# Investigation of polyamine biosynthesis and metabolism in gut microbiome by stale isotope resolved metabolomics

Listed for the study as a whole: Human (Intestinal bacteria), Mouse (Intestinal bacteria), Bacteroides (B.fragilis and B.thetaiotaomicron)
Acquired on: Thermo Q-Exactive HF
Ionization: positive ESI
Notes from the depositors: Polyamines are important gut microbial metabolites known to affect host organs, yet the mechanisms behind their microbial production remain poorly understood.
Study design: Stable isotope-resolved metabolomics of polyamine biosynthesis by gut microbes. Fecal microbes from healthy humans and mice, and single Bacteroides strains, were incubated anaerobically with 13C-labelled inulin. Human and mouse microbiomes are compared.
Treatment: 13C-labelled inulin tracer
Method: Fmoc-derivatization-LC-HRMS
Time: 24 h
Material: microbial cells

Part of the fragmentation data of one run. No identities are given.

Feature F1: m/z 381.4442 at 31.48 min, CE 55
m/z 50.3454 : 95; 67.7714 : 96; 152.5574 : 100.

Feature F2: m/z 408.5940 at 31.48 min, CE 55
m/z 56.0304 : 80; 58.6013 : 92; 66.2419 : 87; 70.3935 : 88; 88.8360 : 86; 110.5689 : 91; 122.3593 : 84; 182.1914 : 97; 228.1661 : 100.

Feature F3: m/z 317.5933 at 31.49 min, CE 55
m/z 58.0568 : 69; 102.8853 : 88; 121.1905 : 89; 197.1844 : 100; 225.6889 : 87.

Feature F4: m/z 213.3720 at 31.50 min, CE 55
m/z 113.1154 : 83; 127.1416 : 100; 136.9007 : 99; 142.8268 : 93; 160.1596 : 94.

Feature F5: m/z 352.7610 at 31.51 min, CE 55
m/z 55.9157 : 69; 66.9588 : 67; 75.0838 : 78; 158.9336 : 69; 164.0158 : 68; 252.0955 : 100.

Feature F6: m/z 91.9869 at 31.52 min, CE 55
m/z 51.9711 : 92; 53.5175 : 98; 59.0684 : 92; 67.2343 : 95; 67.7606 : 100; 78.7022 : 94.

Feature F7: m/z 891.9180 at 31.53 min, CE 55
m/z 82.8744 : 88; 296.0161 : 77; 300.0224 : 80; 766.1079 : 100.

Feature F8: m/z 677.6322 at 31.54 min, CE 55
m/z 98.0522 : 91; 128.8487 : 84; 147.1797 : 75; 667.8525 : 100.

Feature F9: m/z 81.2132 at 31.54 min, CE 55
m/z 65.4091 : 100; 77.1676 : 99.

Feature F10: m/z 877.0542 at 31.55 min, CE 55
m/z 211.1050 : 97; 242.8266 : 94; 339.1414 : 100; 378.2251 : 95; 459.8346 : 87; 517.3441 : 100; 760.9985 : 98.

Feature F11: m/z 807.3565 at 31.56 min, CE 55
m/z 62.6215 : 73; 63.1160 : 68; 69.1015 : 72; 83.4027 : 92; 83.6217 : 84; 83.8389 : 90; 176.8372 : 85; 232.4276 : 99; 255.2612 : 87; 372.6133 : 100.

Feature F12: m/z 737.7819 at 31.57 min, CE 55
m/z 76.0979 : 92; 211.7824 : 85; 499.2358 : 94; 570.0906 : 100.

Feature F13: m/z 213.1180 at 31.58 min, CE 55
m/z 51.2268 : 84; 61.6973 : 100; 66.3860 : 89; 143.2498 : 100; 177.1256 : 96.

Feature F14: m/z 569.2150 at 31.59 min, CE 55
m/z 52.7955 : 82; 53.3292 : 85; 57.1488 : 88; 63.2609 : 78; 68.3729 : 80; 89.3122 : 89; 100.7484 : 83; 146.8034 : 100.

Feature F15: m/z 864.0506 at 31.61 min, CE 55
m/z 363.8467 : 79; 377.0675 : 81; 621.1808 : 90; 775.5945 : 100.

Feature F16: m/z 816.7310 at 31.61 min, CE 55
m/z 64.9682 : 77; 97.1215 : 73; 247.7464 : 80; 312.2098 : 83; 540.8499 : 86; 597.6342 : 100; 655.6831 : 99.

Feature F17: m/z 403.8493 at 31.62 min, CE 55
m/z 67.6989 : 79; 68.5047 : 84; 75.0073 : 75; 86.2031 : 81; 90.1771 : 98; 91.7212 : 90; 110.3853 : 99; 134.0782 : 82; 182.4759 : 97; 322.1056 : 100.

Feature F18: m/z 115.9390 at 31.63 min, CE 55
m/z 51.3313 : 90; 53.4090 : 93; 70.7095 : 100.

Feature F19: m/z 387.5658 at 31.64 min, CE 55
m/z 51.9859 : 88; 173.8098 : 75; 210.2122 : 78; 256.1891 : 91; 321.1962 : 100.

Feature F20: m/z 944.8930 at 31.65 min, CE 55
m/z 322.8027 : 89; 432.3943 : 88; 452.8063 : 100; 469.0113 : 93; 477.2248 : 84; 647.1866 : 78.

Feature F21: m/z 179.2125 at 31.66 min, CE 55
m/z 60.4017 : 73; 62.3127 : 86; 62.9770 : 88; 74.5308 : 88; 91.7292 : 89; 152.5788 : 100.

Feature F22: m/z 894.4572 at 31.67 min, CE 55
m/z 109.9366 : 82; 147.0969 : 99; 150.8988 : 94; 305.0010 : 98; 305.9254 : 100; 430.9167 : 95.

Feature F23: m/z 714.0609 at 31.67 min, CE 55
m/z 61.6643 : 75; 105.2955 : 80; 106.7400 : 81; 120.9692 : 100; 123.6641 : 91; 128.7337 : 90; 373.2796 : 93; 533.8265 : 89.

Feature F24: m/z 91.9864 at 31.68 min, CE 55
m/z 54.3635 : 86; 61.3998 : 94; 61.4206 : 96; 85.1587 : 100.

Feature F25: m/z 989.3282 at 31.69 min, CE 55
m/z 105.8637 : 63; 489.1792 : 72; 534.0212 : 81; 541.0715 : 100; 588.4848 : 68; 636.9680 : 71; 779.0861 : 76; 820.6612 : 91.

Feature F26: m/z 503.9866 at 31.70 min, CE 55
m/z 50.0143 : 68; 52.9927 : 70; 77.9680 : 85; 146.1538 : 100.

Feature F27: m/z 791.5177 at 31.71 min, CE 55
m/z 101.0385 : 91; 279.3105 : 90; 320.8901 : 90; 325.0194 : 96; 387.1541 : 98; 389.1522 : 92; 404.0530 : 97; 541.5892 : 94; 598.0901 : 100; 764.6996 : 91.

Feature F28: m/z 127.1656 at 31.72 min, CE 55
m/z 53.4885 : 79; 59.4641 : 81; 63.5952 : 86; 69.1657 : 86; 77.8279 : 100; 80.3919 : 80; 81.6809 : 80; 83.5912 : 94; 101.7615 : 90; 123.2711 : 85.

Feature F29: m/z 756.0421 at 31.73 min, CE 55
m/z 60.0361 : 75; 98.9762 : 93; 118.0044 : 81; 143.0826 : 81; 200.8473 : 76; 493.4122 : 100; 743.3579 : 77.

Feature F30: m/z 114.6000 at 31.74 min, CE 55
m/z 60.1577 : 85; 60.4869 : 100; 76.8740 : 99; 91.3434 : 99; 98.6588 : 100; 111.2604 : 91.

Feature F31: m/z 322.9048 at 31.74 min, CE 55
m/z 60.2977 : 80; 62.3124 : 83; 65.8285 : 100; 81.2593 : 99; 119.8730 : 91; 216.9403 : 90.

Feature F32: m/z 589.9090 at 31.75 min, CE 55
m/z 53.1600 : 62; 71.2967 : 86; 92.2259 : 74; 99.4117 : 92; 152.4811 : 76; 160.2831 : 78; 165.1446 : 92; 244.3495 : 100; 270.2849 : 85.

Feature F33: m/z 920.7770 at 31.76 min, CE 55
m/z 73.3648 : 88; 147.9129 : 92; 155.4267 : 87; 182.2447 : 83; 216.7006 : 93; 322.0565 : 100.

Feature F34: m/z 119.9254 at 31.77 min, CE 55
m/z 60.9784 : 88; 90.2547 : 90; 110.5709 : 100.

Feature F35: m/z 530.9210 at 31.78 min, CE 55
m/z 53.0473 : 60; 65.0987 : 65; 92.0599 : 70; 235.0852 : 77; 389.0338 : 73; 407.2257 : 80; 517.3989 : 100.

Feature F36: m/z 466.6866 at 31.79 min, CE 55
m/z 55.9913 : 79; 55.9952 : 75; 76.0946 : 98; 184.2065 : 100.

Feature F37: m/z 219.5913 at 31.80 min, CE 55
m/z 53.5287 : 68; 82.6834 : 100; 98.1265 : 77; 216.2896 : 86.

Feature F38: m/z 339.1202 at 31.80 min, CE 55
m/z 64.9738 : 77; 81.3460 : 89; 110.6886 : 100; 122.4916 : 78; 139.2097 : 90; 157.2777 : 88; 203.3012 : 89; 229.6575 : 84.

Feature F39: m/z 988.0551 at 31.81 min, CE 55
m/z 150.8983 : 75; 361.2939 : 80; 422.6797 : 77; 645.7105 : 100.

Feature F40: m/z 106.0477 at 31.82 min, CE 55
m/z 59.3411 : 100; 64.8291 : 96; 67.0575 : 97; 73.0798 : 97.

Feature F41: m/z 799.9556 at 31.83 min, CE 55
m/z 182.0624 : 81; 205.0968 : 99; 214.8251 : 100; 315.9208 : 89; 609.9883 : 89.

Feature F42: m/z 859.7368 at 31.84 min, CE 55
m/z 77.2802 : 68; 91.4619 : 66; 101.3659 : 67; 114.6137 : 69; 128.1092 : 62; 134.3913 : 71; 135.9755 : 64; 151.5197 : 67; 167.3610 : 77; 678.7502 : 100.

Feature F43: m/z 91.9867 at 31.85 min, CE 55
m/z 59.0751 : 92; 61.7612 : 96; 67.2198 : 99; 70.3333 : 100; 79.0443 : 93.

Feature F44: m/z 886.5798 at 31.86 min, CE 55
m/z 64.0610 : 70; 96.0916 : 73; 149.8663 : 87; 758.4636 : 100.

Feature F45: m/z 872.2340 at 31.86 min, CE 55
m/z 68.0132 : 77; 195.0522 : 90; 250.9328 : 85; 605.2967 : 98; 609.5032 : 81; 623.1257 : 99; 630.3734 : 98; 752.6736 : 100; 811.0086 : 96.

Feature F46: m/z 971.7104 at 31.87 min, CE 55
m/z 73.3244 : 85; 77.4603 : 70; 87.6702 : 89; 96.5679 : 79; 291.8249 : 100.

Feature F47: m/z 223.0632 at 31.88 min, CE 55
m/z 58.5961 : 91; 66.2979 : 90; 71.4340 : 92; 81.8529 : 83; 84.8471 : 91; 111.4081 : 100; 172.6527 : 91; 196.2456 : 85; 202.7726 : 96.

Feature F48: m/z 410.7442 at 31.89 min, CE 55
m/z 70.0213 : 69; 97.9747 : 69; 102.0876 : 81; 207.7677 : 79; 213.9381 : 100; 292.1555 : 78; 294.8487 : 96; 350.4035 : 81.

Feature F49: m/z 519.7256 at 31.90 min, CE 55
m/z 57.1621 : 80; 60.9554 : 73; 62.4755 : 81; 66.4450 : 85; 126.5026 : 86; 149.7885 : 78; 172.2325 : 100; 230.5452 : 94; 365.7592 : 94.

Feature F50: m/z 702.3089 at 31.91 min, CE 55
m/z 50.9154 : 87; 85.9834 : 100; 87.0043 : 92; 148.0132 : 88.

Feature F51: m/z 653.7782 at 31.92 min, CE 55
m/z 50.9944 : 71; 95.0848 : 90; 113.1300 : 87; 281.9133 : 78; 503.1561 : 100.

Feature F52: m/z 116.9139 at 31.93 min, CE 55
m/z 54.9442 : 100; 69.5587 : 96; 95.1183 : 92.

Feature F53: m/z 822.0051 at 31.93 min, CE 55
m/z 59.9209 : 72; 76.0079 : 84; 97.0878 : 100; 118.9849 : 82; 567.6696 : 95.

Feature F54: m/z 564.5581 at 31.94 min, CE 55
m/z 71.4421 : 80; 71.7274 : 72; 104.5029 : 90; 130.4077 : 89; 133.1611 : 73; 144.3077 : 80; 233.4286 : 88; 366.2428 : 100; 439.1663 : 91.

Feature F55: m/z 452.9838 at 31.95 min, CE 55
m/z 122.0647 : 89; 167.8720 : 79; 243.8975 : 90; 296.9688 : 80; 333.0180 : 100.

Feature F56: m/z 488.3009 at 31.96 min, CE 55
m/z 52.8445 : 85; 55.0387 : 72; 61.9585 : 94; 66.9356 : 78; 71.7963 : 92; 82.4323 : 98; 87.1319 : 100; 97.6525 : 96; 134.2210 : 93; 216.3045 : 98.

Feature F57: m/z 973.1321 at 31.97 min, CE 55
m/z 68.9638 : 100; 83.7172 : 83; 109.3039 : 96; 165.8781 : 99; 252.2184 : 89.

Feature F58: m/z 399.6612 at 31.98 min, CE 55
m/z 51.4929 : 60; 77.1811 : 76; 189.0801 : 95; 342.4688 : 100.

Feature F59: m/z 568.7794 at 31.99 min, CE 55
m/z 57.8805 : 62; 63.8100 : 69; 79.3158 : 71; 85.5375 : 64; 92.8008 : 100; 118.5171 : 91; 189.7396 : 71.

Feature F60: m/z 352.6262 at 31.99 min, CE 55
m/z 51.1637 : 59; 58.6031 : 65; 71.1860 : 100; 105.7160 : 68; 109.2804 : 81; 177.5617 : 90; 282.2159 : 92; 310.1280 : 76.

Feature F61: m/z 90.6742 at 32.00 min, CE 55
m/z 55.3014 : 100; 55.9342 : 73; 60.2125 : 82; 74.7603 : 85; 79.8760 : 82; 81.1071 : 83.
